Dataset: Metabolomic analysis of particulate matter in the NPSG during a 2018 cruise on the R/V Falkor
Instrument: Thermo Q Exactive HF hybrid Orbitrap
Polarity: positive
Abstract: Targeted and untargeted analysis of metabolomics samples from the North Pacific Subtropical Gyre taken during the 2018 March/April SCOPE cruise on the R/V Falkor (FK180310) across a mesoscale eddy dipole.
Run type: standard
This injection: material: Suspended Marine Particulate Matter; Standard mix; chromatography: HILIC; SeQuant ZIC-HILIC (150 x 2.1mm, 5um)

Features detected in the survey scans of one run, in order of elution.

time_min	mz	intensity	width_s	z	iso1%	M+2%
20.09	305.957	3.4e4	54	-	-	-
20.11	221.023	8.9e4	140	-	-	-
20.12	73.077	4.2e4	20	-	-	-
20.14	98.072	9.4e4	152	-	-	-
20.14	122.970	6.3e4	13	-	-	-
20.15	303.959	7.5e4	110	-	-	-
20.15	228.069	5.6e4	150	-	-	-
20.15	289.958	3.7e4	58	-	-	-
20.15	103.087	3.5e4	56	-	-	-
20.17	220.990	4.1e4	55	-	-	-
20.18	223.987	1.1e5	150	-	-	-
20.18	179.997	1.0e5	131	-	-	-
20.20	198.007	8.7e4	186	-	-	-
20.20	238.951	7.1e4	110	-	-	-
20.20	225.984	3.5e4	120	-	-	-
20.21	224.950	3.5e4	43	-	-	-
20.24	95.050	1.3e5	42	-	-	-
20.24	139.988	4.1e4	61	-	-	-
20.24	304.960	3.7e4	75	-	-	-
20.26	237.954	7.3e4	106	-	-	-
20.26	119.036	6.4e4	187	-	-	-
20.26	224.987	4.3e4	88	-	-	-
20.29	128.107	3.3e4	155	-	-	-
20.31	138.066	3.5e4	47	-	-	-
20.32	267.977	5.9e4	127	-	-	-
20.34	94.546	2.3e5	41	-	-	-
20.34	122.970	5.2e4	10	-	-	-
20.34	165.064	4.1e4	47	-	-	-
20.44	95.050	1.2e5	8	-	-	-
20.52	73.077	3.8e4	42	-	-	-
20.55	122.969	4.8e4	17	-	-	-
20.55	234.185	3.6e4	29	-	-	-
20.55	123.112	3.6e4	17	-	-	-
20.60	143.030	1.7e5	222	-	-	-
20.60	214.971	6.4e4	144	-	-	-
20.67	122.970	4.3e4	20	-	-	-
20.69	134.999	7.7e4	53	-	-	-
20.69	277.199	4.3e4	103	-	-	-
20.69	297.049	3.5e4	72	-	-	-
20.74	95.050	1.2e5	4	-	-	-
